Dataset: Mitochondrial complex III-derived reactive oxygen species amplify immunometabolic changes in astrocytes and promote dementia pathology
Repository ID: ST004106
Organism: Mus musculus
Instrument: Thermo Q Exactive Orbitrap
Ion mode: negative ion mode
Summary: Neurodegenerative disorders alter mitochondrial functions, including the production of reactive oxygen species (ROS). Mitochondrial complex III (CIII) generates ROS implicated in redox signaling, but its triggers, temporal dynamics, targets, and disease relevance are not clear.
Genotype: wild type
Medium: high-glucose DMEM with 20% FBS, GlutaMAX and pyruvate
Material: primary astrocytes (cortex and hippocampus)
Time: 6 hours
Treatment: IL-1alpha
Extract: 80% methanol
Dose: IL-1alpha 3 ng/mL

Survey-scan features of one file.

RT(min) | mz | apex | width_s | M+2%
11.08 | 642.125 | 8.7e4 | 10 | -
11.08 | 155.865 | 7.3e4 | 5 | -
11.08 | 213.099 | 5.9e4 | 8 | -
11.08 | 254.012 | 5.5e4 | 6 | -
11.08 | 260.125 | 4.8e4 | 6 | -
11.08 | 171.077 | 4.4e4 | 20 | -
11.08 | 142.026 | 4.4e4 | 12 | -
11.08 | 139.007 | 3.7e4 | 17 | -
11.08 | 499.078 | 3.1e4 | 7 | -
11.10 | 345.141 | 1.7e5 | 10 | -
11.10 | 280.036 | 1.7e5 | 15 | -
11.10 | 620.143 | 1.3e5 | 8 | -
11.10 | 622.140 | 8.7e4 | 7 | -
11.10 | 439.074 | 7.6e4 | 10 | -
11.10 | 401.129 | 6.6e4 | 21 | -
11.10 | 644.122 | 5.9e4 | 6 | -
11.10 | 149.024 | 4.9e4 | 17 | -
11.10 | 165.030 | 4.5e4 | 18 | -
11.10 | 156.005 | 4.1e4 | 7 | -
11.12 | 78.959 | 3.1e5 | 8 | -
11.12 | 287.101 | 1.6e5 | 11 | -
11.12 | 127.003 | 1.1e5 | 7 | -
11.12 | 242.090 | 8.4e4 | 12 | -
11.12 | 205.072 | 5.3e4 | 21 | -
11.12 | 131.091 | 4.5e4 | 27 | -
11.12 | 155.021 | 4.3e4 | 21 | -
11.12 | 128.040 | 4.0e4 | 10 | -
11.12 | 803.207 | 3.9e4 | 5 | -
11.12 | 216.098 | 3.7e4 | 6 | -
11.12 | 134.025 | 3.2e4 | 8 | -
11.12 | 162.031 | 2.8e4 | 21 | -
11.13 | 584.167 | 1.7e5 | 11 | -
11.13 | 168.031 | 5.5e4 | 17 | -
11.13 | 222.070 | 5.1e4 | 15 | -
11.13 | 135.020 | 4.2e4 | 6 | -
11.13 | 767.231 | 4.1e4 | 7 | -
11.13 | 145.025 | 3.6e4 | 24 | -
11.13 | 176.035 | 3.6e4 | 26 | -
11.13 | 181.062 | 3.0e4 | 13 | -
11.15 | 217.083 | 3.7e5 | 13 | -
11.15 | 116.972 | 1.6e5 | 36 | -
11.15 | 586.164 | 6.8e4 | 7 | -
11.15 | 112.051 | 3.8e4 | 23 | -
11.17 | 135.045 | 3.0e5 | 91 | -
11.17 | 122.985 | 2.6e5 | 13 | -
11.17 | 286.104 | 2.6e5 | 11 | -
11.17 | 159.066 | 1.9e5 | 38 | -
11.17 | 175.061 | 1.5e5 | 15 | -
11.17 | 708.184 | 1.4e5 | 8 | -
11.17 | 672.208 | 9.4e4 | 9 | -
11.17 | 182.059 | 9.2e4 | 7 | -
11.17 | 244.059 | 8.7e4 | 9 | -
11.17 | 891.251 | 7.9e4 | 7 | -
11.17 | 547.101 | 6.3e4 | 8 | -
11.17 | 243.077 | 6.3e4 | 11 | -
11.17 | 587.118 | 6.1e4 | 7 | -
11.17 | 136.863 | 5.0e4 | 12 | -
11.17 | 149.994 | 4.9e4 | 12 | -
11.17 | 178.044 | 4.4e4 | 17 | -
11.17 | 165.067 | 3.8e4 | 27 | -
11.17 | 153.067 | 3.5e4 | 12 | -
11.17 | 133.041 | 3.4e4 | 12 | -
11.17 | 169.050 | 3.0e4 | 25 | -
11.17 | 87.055 | 2.6e4 | 5 | -
11.19 | 425.145 | 1.9e5 | 8 | -
11.19 | 155.046 | 1.0e5 | 102 | -
11.19 | 525.118 | 7.8e4 | 8 | -
11.19 | 169.040 | 6.7e4 | 11 | -
11.19 | 177.034 | 5.5e4 | 14 | -
11.19 | 855.272 | 5.5e4 | 9 | -
11.19 | 521.131 | 5.4e4 | 9 | -
11.19 | 337.093 | 4.7e4 | 6 | -
11.19 | 360.046 | 4.6e4 | 11 | -
11.19 | 549.098 | 4.6e4 | 12 | -
11.19 | 150.056 | 4.1e4 | 19 | -
11.19 | 384.090 | 3.8e4 | 7 | -
11.19 | 324.084 | 3.7e4 | 13 | -
11.19 | 163.015 | 3.4e4 | 13 | -
11.21 | 243.098 | 1.8e5 | 15 | -
11.21 | 123.020 | 1.5e5 | 117 | -
11.21 | 123.009 | 1.4e5 | 104 | -
11.21 | 979.291 | 1.1e5 | 8 | -
11.21 | 426.161 | 1.1e5 | 12 | -
11.21 | 306.115 | 9.4e4 | 12 | -
11.21 | 305.931 | 8.6e4 | 15 | -
11.21 | 138.031 | 7.7e4 | 44 | -
11.21 | 202.029 | 7.5e4 | 9 | -
11.21 | 354.053 | 7.1e4 | 12 | -
11.21 | 249.036 | 6.7e4 | 9 | -
11.21 | 179.046 | 5.9e4 | 9 | -
11.21 | 232.082 | 5.6e4 | 7 | -
11.21 | 341.109 | 5.5e4 | 24 | -
11.21 | 281.124 | 5.2e4 | 14 | -
11.21 | 150.002 | 3.7e4 | 9 | -
11.21 | 129.092 | 3.7e4 | 15 | -
11.23 | 306.047 | 1.4e5 | 19 | -
11.23 | 306.217 | 1.3e5 | 19 | -
11.23 | 306.110 | 1.3e5 | 13 | -
11.23 | 511.124 | 1.2e5 | 15 | -
11.23 | 257.176 | 8.1e4 | 94 | -
11.23 | 364.022 | 7.0e4 | 12 | -
11.23 | 391.020 | 6.9e4 | 49 | -
11.23 | 254.078 | 6.6e4 | 19 | -
11.23 | 142.014 | 5.0e4 | 38 | -
11.23 | 254.067 | 4.8e4 | 17 | -
11.23 | 149.060 | 3.3e4 | 13 | -
11.25 | 83.025 | 1.7e5 | 92 | -
11.25 | 166.051 | 5.3e4 | 21 | -
11.25 | 322.113 | 3.7e4 | 9 | -
11.25 | 150.020 | 3.7e4 | 14 | -
11.27 | 76.521 | 3.4e5 | 12 | -
11.27 | 241.012 | 1.1e5 | 17 | -
11.27 | 388.000 | 7.9e4 | 13 | -
11.27 | 127.004 | 7.2e4 | 13 | -
11.27 | 154.051 | 6.0e4 | 27 | -
11.27 | 334.125 | 6.0e4 | 12 | -
11.27 | 181.072 | 5.3e4 | 31 | -
11.27 | 386.016 | 5.0e4 | 9 | -
11.27 | 651.115 | 4.2e4 | 11 | -
11.27 | 171.041 | 3.4e4 | 11 | -
11.29 | 388.066 | 1.8e5 | 11 | -
11.29 | 555.116 | 1.4e5 | 9 | -
11.29 | 818.206 | 1.4e5 | 13 | -
11.29 | 304.060 | 1.0e5 | 18 | -
11.29 | 158.910 | 8.5e4 | 25 | -
11.29 | 548.095 | 8.3e4 | 7 | -
11.29 | 273.092 | 7.2e4 | 14 | -
11.29 | 114.936 | 7.0e4 | 24 | -
11.29 | 177.078 | 6.6e4 | 79 | -
11.29 | 405.055 | 6.3e4 | 13 | -
11.29 | 298.028 | 5.2e4 | 9 | -
11.29 | 182.046 | 5.1e4 | 23 | -
11.29 | 631.176 | 4.5e4 | 7 | -
11.29 | 894.200 | 3.9e4 | 8 | -
11.29 | 173.057 | 3.8e4 | 13 | -
11.31 | 611.198 | 1.9e5 | 11 | -
11.31 | 146.025 | 1.5e5 | 40 | -
11.31 | 230.022 | 1.5e5 | 14 | -
11.31 | 344.032 | 8.6e4 | 17 | -
11.31 | 96.009 | 8.3e4 | 85 | -
11.31 | 386.002 | 5.2e4 | 11 | -
11.31 | 128.030 | 4.9e4 | 11 | -
11.31 | 942.218 | 4.7e4 | 9 | -
11.33 | 136.040 | 1.1e5 | 57 | -
11.33 | 305.939 | 7.9e4 | 15 | -
11.33 | 135.971 | 6.9e4 | 89 | -
11.33 | 794.262 | 6.1e4 | 7 | -
11.33 | 167.035 | 6.0e4 | 46 | -
11.33 | 125.900 | 4.2e4 | 15 | -
11.33 | 198.053 | 3.7e4 | 11 | -
11.35 | 75.009 | 3.5e5 | 8 | -
11.35 | 146.037 | 3.0e5 | 17 | -
11.35 | 406.001 | 1.8e5 | 13 | -
11.35 | 277.050 | 9.2e4 | 9 | -
11.35 | 633.181 | 9.1e4 | 9 | -
11.35 | 260.088 | 5.8e4 | 12 | -
11.35 | 263.088 | 5.5e4 | 12 | -
11.35 | 167.046 | 5.1e4 | 63 | -
11.35 | 116.934 | 3.7e4 | 9 | -
11.37 | 404.052 | 2.2e5 | 18 | -
11.37 | 137.024 | 1.7e5 | 123 | -
11.37 | 164.071 | 1.5e5 | 94 | -
11.37 | 326.097 | 1.1e5 | 14 | -
11.37 | 657.110 | 9.3e4 | 15 | -
11.37 | 123.056 | 8.3e4 | 91 | -
11.37 | 377.001 | 6.3e4 | 12 | -
11.39 | 554.176 | 1.1e5 | 9 | -
11.39 | 335.074 | 1.0e5 | 11 | -
11.39 | 305.099 | 1.0e5 | 12 | -
11.39 | 117.056 | 9.2e4 | 96 | -
11.39 | 203.992 | 6.3e4 | 14 | -
11.41 | 475.097 | 2.5e5 | 13 | -
11.41 | 576.159 | 7.2e4 | 7 | -
11.41 | 127.040 | 7.0e4 | 89 | -
11.41 | 591.181 | 7.0e4 | 9 | -
11.41 | 334.071 | 6.8e4 | 9 | -
11.41 | 101.061 | 6.3e4 | 59 | -
11.41 | 327.076 | 6.0e4 | 13 | -
11.41 | 295.093 | 5.0e4 | 12 | -
11.41 | 410.049 | 4.4e4 | 7 | -
11.41 | 141.056 | 4.4e4 | 28 | -
11.41 | 281.106 | 3.5e4 | 8 | -
11.43 | 329.111 | 3.0e5 | 13 | -
11.43 | 202.072 | 1.6e5 | 14 | -
11.43 | 475.113 | 1.5e5 | 11 | -
11.43 | 211.001 | 1.3e5 | 13 | -
11.43 | 497.094 | 1.1e5 | 13 | -
11.43 | 207.051 | 1.0e5 | 97 | -
11.43 | 343.090 | 9.9e4 | 11 | -
11.43 | 152.035 | 7.7e4 | 83 | -
11.43 | 430.159 | 6.6e4 | 6 | -
11.43 | 143.046 | 5.4e4 | 7 | -
11.43 | 473.136 | 4.4e4 | 8 | -
11.43 | 366.042 | 4.3e4 | 13 | -
11.43 | 476.164 | 4.0e4 | 6 | -
11.43 | 248.090 | 3.9e4 | 11 | -
11.45 | 244.022 | 3.0e5 | 13 | -
11.45 | 100.004 | 1.5e5 | 403 | -
11.45 | 426.035 | 1.4e5 | 17 | -
11.45 | 322.071 | 1.1e5 | 12 | -
11.45 | 497.079 | 9.8e4 | 12 | -
11.45 | 243.044 | 8.9e4 | 26 | -
11.45 | 151.040 | 8.1e4 | 84 | -
11.45 | 138.031 | 6.8e4 | 53 | -
11.45 | 327.997 | 6.5e4 | 11 | -
11.45 | 413.080 | 5.3e4 | 11 | -
11.45 | 416.115 | 4.8e4 | 7 | -
11.45 | 227.960 | 4.8e4 | 8 | -
11.45 | 185.093 | 4.4e4 | 12 | -
11.45 | 519.075 | 2.5e4 | 6 | -
11.47 | 183.970 | 3.4e5 | 12 | -
11.47 | 280.103 | 3.3e5 | 13 | -
11.47 | 228.036 | 2.8e5 | 15 | -
11.47 | 293.099 | 2.1e5 | 11 | -
11.47 | 228.049 | 1.9e5 | 15 | -
11.47 | 363.097 | 1.7e5 | 12 | -
11.47 | 427.156 | 1.4e5 | 7 | -
11.47 | 331.055 | 1.1e5 | 13 | -
11.47 | 269.075 | 1.0e5 | 8 | -
11.47 | 615.125 | 7.3e4 | 9 | -
11.47 | 131.071 | 5.8e4 | 63 | -
11.47 | 317.057 | 5.1e4 | 8 | -
11.47 | 149.035 | 4.7e4 | 8 | -
11.47 | 231.023 | 4.0e4 | 8 | -
11.49 | 168.027 | 3.5e5 | 14 | -
11.49 | 337.062 | 3.0e5 | 11 | -
11.49 | 204.004 | 2.6e5 | 17 | -
11.49 | 337.050 | 1.9e5 | 12 | -
11.49 | 431.091 | 1.4e5 | 19 | -
11.49 | 488.161 | 1.3e5 | 12 | -
11.49 | 766.107 | 1.2e5 | 11 | -
11.49 | 441.099 | 9.6e4 | 8 | -
11.49 | 331.072 | 9.0e4 | 11 | -
11.49 | 100.040 | 7.6e4 | 19 | -
11.49 | 484.103 | 6.2e4 | 8 | -
11.49 | 345.070 | 5.7e4 | 15 | -
11.49 | 413.045 | 4.5e4 | 8 | -
11.49 | 163.040 | 4.4e4 | 24 | -
11.51 | 229.083 | 3.9e5 | 14 | -
11.51 | 124.007 | 3.8e5 | 14 | -
11.51 | 145.998 | 2.5e5 | 9 | -
11.51 | 455.095 | 1.9e5 | 7 | -
11.51 | 152.002 | 1.8e5 | 10 | -
11.51 | 193.035 | 1.6e5 | 17 | -
11.51 | 201.981 | 1.5e5 | 13 | -
11.51 | 250.019 | 1.1e5 | 9 | -
11.51 | 252.000 | 8.4e4 | 17 | -
11.51 | 173.045 | 7.2e4 | 12 | -
11.51 | 153.019 | 5.6e4 | 13 | -
11.51 | 468.010 | 5.0e4 | 12 | -
11.51 | 180.066 | 4.0e4 | 12 | -
11.51 | 199.007 | 3.9e4 | 10 | -
11.51 | 353.036 | 3.5e4 | 8 | -
11.53 | 196.028 | 3.8e5 | 12 | -
11.53 | 320.011 | 2.0e5 | 14 | -
11.53 | 364.037 | 9.0e4 | 11 | -
11.53 | 158.082 | 8.6e4 | 92 | -
11.53 | 128.039 | 7.3e4 | 24 | -
11.53 | 406.018 | 6.6e4 | 6 | -
11.53 | 455.114 | 5.8e4 | 7 | -
11.53 | 450.172 | 5.4e4 | 10 | -
11.53 | 321.087 | 5.1e4 | 14 | -
11.53 | 129.092 | 5.1e4 | 10 | -
11.53 | 416.140 | 4.9e4 | 8 | -
11.53 | 245.077 | 4.1e4 | 13 | -
11.53 | 223.024 | 4.0e4 | 10 | -
11.53 | 71.517 | 3.2e4 | 5 | -
11.55 | 351.065 | 1.9e5 | 11 | -
11.55 | 351.078 | 1.8e5 | 8 | -
11.55 | 220.028 | 1.8e5 | 13 | -
11.55 | 257.078 | 1.5e5 | 11 | -
11.55 | 322.114 | 1.0e5 | 8 | -
11.55 | 192.033 | 7.2e4 | 11 | -
11.55 | 202.018 | 6.3e4 | 7 | -
11.55 | 239.140 | 5.2e4 | 48 | -
11.55 | 132.868 | 5.0e4 | 13 | -
11.55 | 108.045 | 4.9e4 | 20 | -
11.55 | 511.094 | 3.7e4 | 8 | -
11.57 | 329.084 | 3.4e5 | 11 | 16
11.57 | 132.024 | 1.9e5 | 17 | -
11.57 | 259.986 | 1.5e5 | 11 | -
11.57 | 343.099 | 1.5e5 | 8 | -
11.57 | 161.058 | 1.3e5 | 11 | -
11.57 | 206.001 | 8.7e4 | 18 | -
11.57 | 343.127 | 7.9e4 | 15 | -
11.57 | 412.145 | 6.7e4 | 8 | -
11.57 | 334.027 | 5.9e4 | 5 | -
11.57 | 469.110 | 5.7e4 | 8 | -
11.57 | 275.088 | 5.7e4 | 12 | -
11.57 | 289.059 | 5.6e4 | 8 | -
11.57 | 344.018 | 5.4e4 | 7 | -
11.57 | 166.051 | 3.9e4 | 24 | -
11.57 | 397.988 | 3.8e4 | 12 | -
11.57 | 520.100 | 3.5e4 | 11 | -
11.57 | 373.060 | 3.5e4 | 5 | -
11.59 | 258.038 | 2.9e5 | 12 | -
11.59 | 218.020 | 1.8e5 | 8 | -
11.59 | 365.093 | 1.2e5 | 7 | -
11.59 | 197.986 | 8.6e4 | 12 | -
11.59 | 547.120 | 8.2e4 | 13 | -
11.59 | 259.057 | 8.0e4 | 13 | -
11.59 | 294.083 | 6.7e4 | 8 | -
11.59 | 387.075 | 5.7e4 | 5 | -
11.59 | 171.139 | 5.3e4 | 60 | -
11.59 | 189.077 | 5.0e4 | 16 | -
11.59 | 233.154 | 4.9e4 | 22 | -
11.59 | 220.017 | 4.6e4 | 8 | -
11.59 | 152.046 | 4.4e4 | 17 | -
11.61 | 182.043 | 3.7e5 | 12 | -
11.61 | 280.020 | 2.3e5 | 10 | -
11.61 | 157.123 | 1.7e5 | 94 | -
11.61 | 343.112 | 1.6e5 | 8 | -
11.61 | 267.072 | 1.3e5 | 32 | -
11.61 | 365.081 | 8.7e4 | 8 | -
11.61 | 215.997 | 8.3e4 | 7 | -
11.61 | 286.104 | 7.3e4 | 12 | -
11.61 | 441.078 | 7.0e4 | 6 | -
11.61 | 160.114 | 5.6e4 | 7 | -
11.61 | 302.002 | 4.8e4 | 11 | -
11.61 | 269.089 | 4.4e4 | 22 | -
11.61 | 248.023 | 3.9e4 | 12 | -
11.61 | 230.067 | 3.6e4 | 10 | -
11.61 | 172.061 | 3.3e4 | 13 | -
11.63 | 302.099 | 1.0e5 | 12 | -
11.63 | 157.087 | 9.3e4 | 85 | -
11.63 | 126.056 | 5.7e4 | 25 | -
11.63 | 323.035 | 4.4e4 | 7 | -
11.63 | 427.060 | 4.4e4 | 12 | -
11.63 | 136.048 | 4.4e4 | 14 | -
11.63 | 307.151 | 4.1e4 | 14 | -
11.63 | 256.919 | 3.6e4 | 14 | -
11.63 | 137.003 | 3.2e4 | 10 | -
11.63 | 283.105 | 3.1e4 | 14 | -
11.63 | 214.072 | 2.9e4 | 12 | -
11.65 | 132.034 | 2.9e5 | 18 | -
11.65 | 294.036 | 9.7e4 | 10 | -
11.65 | 132.022 | 8.6e4 | 18 | -
11.65 | 158.910 | 8.5e4 | 18 | -
11.65 | 315.096 | 6.3e4 | 11 | -
11.65 | 323.046 | 4.9e4 | 10 | -
11.65 | 435.026 | 4.6e4 | 6 | -
11.65 | 866.351 | 4.5e4 | 10 | -
11.65 | 253.050 | 4.4e4 | 5 | -
11.65 | 106.041 | 3.8e4 | 7 | -
11.65 | 161.036 | 3.0e4 | 22 | -
11.67 | 301.052 | 1.2e5 | 16 | -
11.67 | 440.050 | 9.0e4 | 11 | -
11.67 | 230.007 | 6.7e4 | 11 | -
11.67 | 215.067 | 5.8e4 | 15 | -
11.67 | 429.058 | 4.7e4 | 10 | -
11.67 | 101.035 | 3.1e4 | 8 | -
11.69 | 266.004 | 3.4e5 | 20 | -
11.69 | 251.989 | 1.9e5 | 13 | -
11.69 | 210.910 | 1.6e5 | 13 | -
11.69 | 71.014 | 1.1e5 | 41 | -
11.69 | 143.976 | 9.0e4 | 12 | -
11.69 | 418.068 | 7.7e4 | 12 | -
11.69 | 236.992 | 6.6e4 | 22 | -
11.69 | 208.962 | 6.3e4 | 11 | -
11.69 | 383.972 | 5.8e4 | 12 | -
11.69 | 271.105 | 5.7e4 | 15 | -
11.69 | 127.002 | 5.5e4 | 33 | -
11.69 | 303.023 | 5.2e4 | 5 | -
11.69 | 217.008 | 4.9e4 | 11 | -
11.69 | 115.921 | 4.4e4 | 19 | -
11.69 | 235.953 | 4.2e4 | 17 | -
11.69 | 449.042 | 4.2e4 | 13 | -
11.69 | 344.917 | 4.0e4 | 6 | -
11.69 | 100.933 | 3.7e4 | 17 | -
11.69 | 421.024 | 3.4e4 | 5 | -
11.69 | 194.946 | 2.8e4 | 6 | -
11.69 | 250.039 | 2.7e4 | 6 | -
11.71 | 78.959 | 3.5e5 | 16 | -
11.71 | 266.940 | 3.2e5 | 15 | -
11.71 | 217.083 | 2.5e5 | 17 | -
11.71 | 144.066 | 1.6e5 | 46 | -
11.71 | 287.037 | 1.4e5 | 10 | -
11.71 | 154.012 | 1.3e5 | 12 | -
11.71 | 231.955 | 1.2e5 | 13 | -
11.71 | 272.883 | 1.1e5 | 22 | -
11.71 | 222.978 | 7.3e4 | 9 | -
11.71 | 309.018 | 5.6e4 | 10 | -
11.71 | 399.029 | 5.5e4 | 6 | -
11.71 | 282.944 | 5.4e4 | 6 | -
11.71 | 123.028 | 4.1e4 | 25 | -
11.73 | 274.104 | 3.3e5 | 13 | -
11.73 | 214.021 | 2.0e5 | 15 | -
11.73 | 305.995 | 1.3e5 | 15 | -
11.73 | 99.045 | 1.1e5 | 28 | -
11.73 | 132.038 | 6.7e4 | 18 | -
11.73 | 191.986 | 6.7e4 | 13 | -
11.73 | 269.941 | 5.9e4 | 22 | -
11.73 | 380.077 | 3.9e4 | 5 | -
11.73 | 302.037 | 3.5e4 | 13 | -
11.73 | 122.033 | 3.4e4 | 18 | -
11.73 | 148.044 | 3.2e4 | 15 | -
11.75 | 189.989 | 1.6e5 | 13 | -
11.75 | 428.057 | 1.2e5 | 10 | -
11.75 | 214.033 | 9.2e4 | 12 | -
11.75 | 407.012 | 7.7e4 | 9 | -
